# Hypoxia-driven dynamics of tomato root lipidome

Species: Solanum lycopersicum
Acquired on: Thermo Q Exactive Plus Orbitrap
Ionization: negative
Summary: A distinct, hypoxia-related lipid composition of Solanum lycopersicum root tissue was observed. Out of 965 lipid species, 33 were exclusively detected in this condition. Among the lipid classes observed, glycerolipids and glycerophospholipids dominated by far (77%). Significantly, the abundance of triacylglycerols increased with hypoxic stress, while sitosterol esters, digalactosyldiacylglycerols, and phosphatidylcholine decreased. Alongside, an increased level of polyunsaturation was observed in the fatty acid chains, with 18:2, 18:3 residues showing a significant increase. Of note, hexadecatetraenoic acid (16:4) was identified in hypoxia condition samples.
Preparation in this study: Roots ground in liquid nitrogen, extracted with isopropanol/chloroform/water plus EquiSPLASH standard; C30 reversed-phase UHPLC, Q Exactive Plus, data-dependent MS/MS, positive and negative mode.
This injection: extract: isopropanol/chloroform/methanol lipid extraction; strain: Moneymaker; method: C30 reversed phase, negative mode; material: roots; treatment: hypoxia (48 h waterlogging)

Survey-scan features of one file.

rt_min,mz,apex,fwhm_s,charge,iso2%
3.99,133.9223,5.2e5,6,-,-
3.99,117.9177,4.4e5,25,-,-
3.99,100.9245,3.9e5,4,-,-
3.99,115.9153,7.8e4,8,-,-
3.99,163.8962,7.3e4,39,-,-
4.00,115.9603,9.3e4,8,-,-
4.00,144.9282,9.1e4,12,-,-
4.00,144.9795,8.4e4,8,-,-
4.00,148.9378,7.6e4,32,-,-
4.00,287.9035,6.8e4,46,-,-
4.01,197.8558,8.5e4,48,-,-
4.01,737.3969,8.4e4,11,-,-
4.02,115.8789,9.1e4,8,-,-
4.03,144.9172,9.0e4,4,-,-
4.03,471.3802,7.8e4,10,1,-
4.04,117.9349,5.7e5,4,-,-
4.04,133.9223,5.2e5,6,-,-
4.04,244.8484,8.6e4,47,-,-
4.05,115.8795,8.1e4,3,-,-
4.07,115.9151,1.0e5,11,-,-
4.08,113.9875,2.4e5,10,-,-
4.09,327.1268,8.8e4,11,-,-
4.09,112.9451,6.8e4,18,-,-
4.11,372.1244,1.6e5,11,-,-
4.11,115.9153,8.7e4,11,-,-
4.12,144.9797,7.5e4,5,-,-
4.13,144.9166,9.6e4,25,-,-
4.13,112.9801,7.2e4,13,-,-
4.17,115.9154,8.5e4,6,-,-
4.18,131.9143,3.5e5,71,-,-
4.18,144.9282,9.9e4,5,-,-
4.19,133.9223,5.4e5,8,-,-
4.22,115.9593,9.5e4,11,1,-
4.22,144.9279,9.0e4,13,-,-
4.22,144.9781,8.8e4,9,-,-
4.23,100.9245,4.0e5,18,-,-
4.23,658.9083,1.2e5,30,-,-
4.23,644.8562,9.0e4,26,-,-
4.23,193.9306,7.2e4,20,-,-
4.24,542.9337,9.2e4,29,-,-
4.24,642.8592,7.7e4,27,1,-
4.25,660.9054,8.7e4,25,-,-
4.25,335.9121,7.0e4,41,-,-
4.27,257.9084,3.3e5,41,-,-
4.29,173.9252,3.8e5,45,-,-
4.30,118.9238,5.5e5,3,-,-
4.30,156.9799,2.9e5,14,-,-
4.30,568.3618,1.5e5,16,1,-
4.30,179.8913,1.2e5,39,-,-
4.32,293.8697,1.4e5,38,-,-
4.32,213.9180,1.1e5,40,-,-
4.32,144.9163,1.0e5,25,-,-
4.32,144.8664,8.6e4,17,-,-
4.32,546.9276,7.7e4,25,-,-
4.36,113.0237,6.7e4,9,-,-
4.38,115.9151,1.0e5,15,-,-
4.38,115.8791,9.1e4,15,-,-
4.38,112.9800,7.2e4,11,-,-
4.39,100.9244,3.6e5,6,-,-
4.39,656.9115,1.1e5,24,-,-
4.39,544.9306,1.0e5,24,1,-
4.39,371.8856,6.7e4,38,1,-
4.41,133.9223,5.1e5,11,-,-
4.41,117.9177,4.2e5,14,-,-
4.42,112.9806,6.6e4,7,-,-
4.44,398.1401,1.3e5,11,1,-
4.44,193.9305,6.6e4,13,-,-
4.44,144.9281,9.6e4,15,-,-
4.47,144.9786,9.2e4,15,-,-
4.48,480.3095,1.9e5,12,1,-
4.48,213.9101,1.6e5,48,-,-
4.48,146.9222,1.5e5,6,-,-
4.54,112.9800,7.3e4,4,-,-
4.55,117.9177,4.2e5,6,-,-
4.55,100.9245,3.6e5,4,-,-
4.55,115.9150,9.7e4,8,-,-
4.56,285.2435,7.4e4,13,-,-
4.57,112.9800,7.9e4,5,-,-
4.60,100.9245,2.9e5,6,-,-
4.61,117.9177,3.9e5,4,-,-
4.61,115.9153,1.0e5,4,-,-
4.63,113.9875,3.3e5,32,-,-
4.66,113.0238,9.1e4,4,-,-
4.67,158.9670,1.6e5,4,-,-
4.68,158.9080,1.3e5,9,1,-
4.68,426.1598,1.2e5,5,-,-
4.68,112.9444,1.0e5,15,-,-
4.68,115.9148,8.9e4,7,-,-
4.70,538.1331,5.3e5,22,1,-
4.70,582.9046,1.4e5,21,1,-
4.70,578.9106,1.3e5,21,1,-
4.72,117.9177,4.4e5,5,-,-
4.72,158.9677,1.8e5,12,-,-
4.72,113.0228,1.3e5,5,-,-
4.72,115.9154,1.0e5,11,-,-
4.72,779.4071,7.8e4,9,1,-
4.73,248.9602,1.5e5,23,-,-
4.73,159.0405,1.4e5,8,-,-
4.73,158.9896,7.8e4,36,-,-
4.73,496.9728,6.8e4,22,-,-
4.75,146.9223,1.8e5,34,-,-
4.75,115.9605,9.1e4,16,-,-
4.75,498.9699,7.2e4,22,-,-
4.78,112.9882,1.4e5,25,-,-
4.78,112.9874,9.1e4,6,-,-
4.80,148.9379,7.7e4,55,-,-
4.81,580.9076,1.8e5,21,1,-
4.81,386.1403,1.7e5,14,1,-
4.81,260.8989,1.2e5,28,-,-
4.81,112.9451,1.2e5,23,-,-
4.81,665.3578,6.8e4,20,-,-
4.83,341.1424,2.2e5,9,1,-
4.83,265.1443,2.0e5,21,-,-
4.83,115.8788,1.1e5,30,-,-
4.83,112.9800,1.1e5,26,-,-
4.83,584.9018,7.5e4,24,-,-
4.88,259.9005,4.5e5,315,-,-
4.88,113.9875,3.9e5,36,-,-
4.88,136.8904,3.7e5,23,-,-
4.88,135.8936,1.4e5,23,-,-
4.88,102.9305,1.3e5,49,-,-
4.88,144.9282,8.7e4,15,-,-
4.88,157.9833,7.3e4,22,-,-
4.90,117.9177,5.5e5,6,-,-
4.90,130.9277,2.9e5,42,-,-
4.90,158.9812,2.4e5,21,-,-
4.90,395.1531,1.4e5,8,-,-
4.90,158.9113,1.3e5,6,-,-
4.90,115.9236,1.3e5,104,-,-
4.90,198.8636,9.3e4,30,-,-
4.90,261.9140,8.8e4,24,-,-
4.92,159.0408,1.5e5,12,-,-
4.92,414.1271,1.2e5,22,1,-
4.92,113.0239,8.9e4,12,-,-
4.94,101.9322,5.0e5,138,1,-
4.94,134.9205,1.8e5,50,-,-
4.94,220.8769,7.4e4,14,-,-
4.95,325.2384,5.1e5,12,1,-
4.95,117.9177,5.1e5,6,-,-
4.95,114.9327,4.0e5,121,-,-
4.95,658.3907,3.7e5,7,1,14
4.95,377.1637,2.9e5,9,1,-
4.95,147.9200,1.6e5,175,-,-
4.95,422.1616,1.5e5,22,-,-
4.95,113.0227,1.5e5,10,-,-
4.95,559.4731,9.8e4,7,1,-
4.96,130.9277,3.1e5,49,-,-
4.96,606.9233,2.5e5,11,1,84
4.96,604.9262,2.3e5,11,1,-
4.96,427.1636,1.2e5,8,1,-
4.96,222.8778,1.2e5,10,-,-
4.96,610.9172,1.1e5,10,1,-
4.96,602.9290,9.2e4,13,-,-
4.96,540.1353,6.9e4,22,-,-
4.98,313.2385,7.6e4,13,-,-
5.00,112.9884,1.2e5,23,-,-
5.00,158.9897,9.2e4,9,-,-
5.01,226.9780,4.8e5,42,-,-
5.06,115.9153,1.1e5,22,-,-
5.06,144.9160,8.8e4,12,-,-
5.06,112.9804,9.5e4,10,-,-
5.06,144.9276,7.0e4,11,-,-
5.06,134.0459,6.7e4,7,-,-
5.11,386.1403,1.2e5,10,1,-
5.14,117.9177,3.9e5,7,-,-
5.15,118.9246,4.9e5,6,-,-
5.15,131.9143,3.2e5,9,-,-
5.15,718.9038,1.5e5,24,-,-
5.15,115.9153,1.0e5,11,-,-
5.15,144.9797,7.4e4,13,-,-
5.16,115.9597,8.8e4,6,1,-
5.18,118.9228,5.7e5,27,-,-
5.18,117.9177,4.2e5,15,-,-
5.18,144.9278,9.1e4,19,-,-
5.18,112.9802,7.7e4,18,-,-
5.19,720.9008,1.9e5,22,-,-
5.20,112.9456,8.7e4,15,-,-
5.21,724.8955,7.5e4,21,-,-
5.22,133.9223,5.2e5,13,-,-
5.22,722.8980,1.4e5,28,-,-
5.23,115.9153,1.0e5,11,-,-
5.23,115.8792,9.5e4,12,-,-
5.23,144.9163,9.3e4,32,-,-
5.28,708.8458,1.2e5,19,1,49
5.28,301.9039,8.9e4,52,-,-
5.28,115.9605,8.6e4,8,-,-
5.29,100.9245,3.4e5,11,-,-
5.29,173.9252,2.5e5,51,-,-
5.29,706.8488,1.5e5,16,-,-
5.29,193.9305,6.8e4,6,-,-
5.30,417.8757,2.2e5,52,1,-
5.30,101.9399,2.0e5,23,-,-
5.30,146.9223,1.4e5,9,-,-
5.30,704.8518,1.1e5,18,-,-
5.30,299.2591,7.2e4,7,-,-
5.31,115.8794,9.0e4,6,-,-
5.31,146.9301,8.1e4,53,-,-
5.32,244.8485,8.5e4,42,-,-
5.33,179.8914,9.9e4,49,-,-
5.33,293.8697,9.0e4,39,-,-
5.36,113.0229,9.8e4,3,-,-
5.39,100.9245,3.2e5,11,-,-
5.39,101.9399,1.8e5,31,-,-
5.40,144.8669,7.0e4,8,-,-
5.42,113.9248,5.8e5,3,-,-
5.42,115.9152,8.0e4,21,-,-
5.47,133.9223,4.6e5,5,-,-
5.47,144.9172,7.1e4,11,-,-
5.48,144.9794,7.3e4,8,-,-
5.51,113.9248,5.9e5,5,-,-
5.52,257.9084,2.6e5,49,-,-
5.52,144.8652,8.1e4,11,-,-
5.52,115.8781,7.1e4,4,1,-
5.55,115.9596,8.5e4,14,-,-
5.56,144.9780,6.8e4,6,-,-
5.57,113.0229,9.3e4,4,-,-
5.57,144.9796,7.4e4,7,-,-
5.59,113.9248,6.1e5,5,-,-
5.59,335.9122,7.9e4,42,-,-
5.59,112.9800,7.5e4,12,-,-
5.60,133.9223,5.5e5,17,-,-
5.60,117.9177,3.9e5,16,-,-
5.60,156.9799,3.4e5,34,1,-
5.60,210.9158,9.3e4,51,-,-
5.60,115.8788,9.1e4,12,-,-
5.60,113.0238,7.1e4,3,-,-
5.60,197.8558,6.8e4,41,-,-
5.61,131.9143,3.1e5,128,-,-
5.61,115.9155,9.7e4,15,-,-
5.61,187.9258,8.6e4,52,-,-
5.61,115.9604,7.4e4,3,-,-
5.63,112.9883,7.2e4,6,-,-
5.67,438.1713,9.1e4,10,-,-
5.70,115.9153,9.3e4,10,-,-
5.74,118.9228,5.1e5,17,-,-
5.74,304.8984,1.7e5,51,-,-
5.74,144.9282,8.1e4,10,-,-
5.79,113.9248,5.8e5,2,-,-
5.79,213.9180,7.5e4,43,-,-
5.79,144.9781,7.3e4,11,1,-
5.81,144.9284,9.1e4,7,-,-
5.84,115.9152,9.1e4,15,-,-
5.84,144.9166,8.4e4,14,-,-
5.85,156.9799,4.1e5,5,-,-
5.85,117.9177,3.9e5,18,-,-
5.86,299.2591,7.9e4,10,1,-
5.88,113.0228,1.3e5,6,-,-
5.88,112.9880,1.1e5,18,-,-
5.88,112.9800,9.7e4,7,-,-
5.90,211.0792,6.7e4,9,-,-
5.91,146.9222,1.7e5,45,-,-
5.91,112.9448,1.1e5,9,-,-
5.92,642.8998,9.0e4,13,1,80
5.94,514.1329,4.2e5,20,-,-
5.94,280.8982,7.4e4,31,-,-
5.94,640.9031,7.0e4,10,-,-
5.96,158.9093,1.2e5,6,1,-
5.96,158.9897,7.7e4,9,-,-
5.97,158.9673,1.6e5,14,-,-
5.97,113.0238,1.1e5,12,-,-
5.97,501.3139,1.0e5,17,-,-
5.99,159.0402,1.1e5,14,-,-
6.02,158.9896,9.7e4,6,-,-
6.07,112.9801,1.1e5,13,-,-
6.09,158.9102,1.7e5,9,-,-
6.09,112.9454,1.3e5,18,-,-
6.09,294.9502,7.8e4,22,-,-
6.10,515.1344,2.1e5,20,1,-
6.10,301.2384,2.1e5,15,-,-
6.10,117.9238,1.5e5,62,-,-
6.10,112.9881,1.4e5,33,-,-
6.10,398.1612,1.4e5,19,1,-
6.10,114.9884,1.1e5,26,-,-
6.10,115.8787,1.0e5,17,-,-
6.10,674.9071,9.0e4,15,-,-
6.10,157.9832,7.7e4,12,-,-
6.13,610.3904,3.3e5,8,1,14
6.13,160.9344,1.5e5,16,-,-
6.13,158.9832,1.1e5,16,-,-
6.13,669.9190,1.0e5,20,-,-
6.13,219.8780,8.6e4,17,-,-
6.14,353.1637,2.5e5,12,1,-
6.14,158.9689,2.3e5,11,-,-
6.14,342.8549,2.3e5,13,-,-
6.14,341.8572,1.7e5,25,-,-
6.14,332.8263,9.6e4,8,-,-
6.14,343.8524,7.5e4,9,-,-
6.16,255.2328,2.6e5,14,1,-
6.16,371.1530,1.4e5,11,1,-
6.16,135.8935,1.3e5,15,-,-
6.16,390.1270,9.7e4,10,-,-
6.16,216.8790,8.6e4,17,-,-
6.18,117.9177,4.6e5,17,-,-
6.18,670.9128,4.6e5,19,1,46
6.18,668.9157,4.3e5,22,-,-
6.18,114.9327,3.9e5,41,-,-
6.18,666.9187,3.2e5,21,1,-
6.18,130.9277,2.6e5,83,-,-
6.18,248.9602,2.3e5,24,-,-
6.18,636.4058,1.1e5,6,1,-
6.18,115.9592,1.1e5,9,-,-
6.18,664.9219,1.0e5,21,-,-
6.18,128.0339,9.2e4,11,-,-
6.18,132.8989,6.7e4,13,-,-
6.20,382.1761,2.6e5,7,-,-
6.20,662.3367,2.2e5,7,1,-
6.20,112.9802,1.2e5,29,-,-
6.20,548.3594,9.8e4,7,1,-
6.22,100.9245,3.1e5,13,-,-
6.22,159.0397,1.3e5,9,-,-
6.22,115.8797,9.0e4,8,-,-
6.22,397.1685,7.0e4,4,-,-
6.24,134.9205,1.5e5,112,-,-
6.24,115.9151,9.2e4,17,-,-
6.24,428.1759,6.7e4,6,-,-
6.26,782.8933,2.2e5,22,1,81
6.26,146.9265,1.6e5,47,-,-
6.26,541.1504,1.2e5,18,-,-
6.26,144.9281,7.4e4,17,-,-
6.26,144.8654,7.1e4,11,-,-
6.27,144.9161,8.1e4,8,-,-
6.29,115.9596,8.7e4,12,-,-
6.29,144.9788,7.4e4,9,-,-
6.29,786.8875,1.0e5,10,-,-
6.29,101.9227,9.8e4,38,-,-
6.30,780.8961,1.5e5,13,-,-
6.30,112.9460,1.2e5,6,-,-
6.30,115.9150,8.0e4,16,-,-
6.30,144.9280,7.3e4,21,-,-
6.35,113.0228,1.6e5,10,-,-
6.38,113.9875,4.4e5,41,-,-
6.39,117.9177,3.2e5,4,-,-
6.39,112.9447,1.3e5,4,-,-
6.39,596.3932,1.3e5,10,1,-
6.39,655.1593,7.6e4,7,1,43
6.41,327.2541,1.3e5,9,1,-
6.42,540.1487,2.6e5,17,-,-
6.42,281.2486,2.1e5,8,1,-
6.42,158.9101,8.8e4,9,-,-
6.42,424.1772,8.0e4,9,-,-
6.44,548.3592,1.7e5,5,1,-
6.46,662.3368,2.4e5,8,1,14
6.46,158.9689,9.8e4,13,-,-
6.49,117.9177,3.5e5,3,-,-
6.49,100.9245,2.6e5,9,-,-
6.49,113.0224,1.1e5,2,-,-
6.54,100.9245,3.0e5,2,-,-
6.54,115.9154,8.1e4,21,-,-
6.54,144.9162,7.8e4,14,-,-
6.55,112.9453,7.8e4,6,-,-
6.56,117.9177,3.7e5,7,-,-
6.56,144.8653,7.7e4,17,-,-
6.56,213.9179,7.0e4,9,-,-
6.57,113.9248,6.0e5,6,-,-
6.57,303.8984,5.8e5,31,1,6
6.57,257.9084,1.9e5,14,-,-
6.57,499.3640,1.7e5,26,-,-
6.57,417.8757,1.6e5,16,1,20
6.57,119.9230,7.2e4,16,-,-
6.58,113.0231,1.0e5,3,-,-
6.59,101.9399,1.5e5,13,-,-
6.60,173.9252,1.9e5,14,-,-
6.60,190.9203,1.4e5,38,-,-
6.60,293.8697,6.7e4,17,1,-
6.63,101.9400,1.3e5,17,-,-
6.63,113.0233,1.1e5,3,-,-
6.64,508.3406,4.5e5,9,1,7
6.64,115.9151,9.1e4,10,-,-
6.64,115.9597,8.5e4,12,-,-
6.64,144.9791,7.2e4,15,-,-
6.64,187.9258,6.6e4,17,-,-
6.64,144.9163,7.5e4,31,-,-
6.65,115.8790,7.6e4,20,-,-
6.66,113.9248,5.8e5,6,-,-
6.66,144.9282,8.2e4,8,-,-
6.68,117.9177,3.7e5,10,-,-
6.68,114.9327,3.5e5,27,-,-
6.68,146.9378,9.0e4,7,-,-
6.70,113.9875,3.5e5,13,-,-
6.74,100.9245,2.7e5,4,-,-
6.74,160.9782,1.8e5,23,-,-
6.74,158.9675,1.1e5,7,-,-
6.74,115.9152,8.8e4,15,-,-
6.75,293.1760,3.0e5,3,1,-
6.75,145.0494,2.3e5,129,1,-
6.75,131.0337,2.0e5,7,-,-
6.75,117.0179,1.5e5,3,-,-
6.75,158.9897,1.1e5,14,-,-
6.75,145.0859,1.1e5,14,-,-
6.75,158.9812,9.8e4,12,-,-
6.75,128.9272,9.4e4,16,-,-
6.75,158.9082,7.8e4,6,-,-
6.75,137.0232,6.7e4,9,-,-
6.78,704.8925,7.9e4,9,-,-
6.80,112.9807,1.2e5,26,-,-
6.81,112.9442,7.5e4,3,-,-
6.84,112.9454,1.3e5,16,-,-
6.85,115.9154,7.1e4,9,-,-
6.90,117.9349,5.6e5,7,-,-
6.90,112.9883,1.3e5,40,-,-
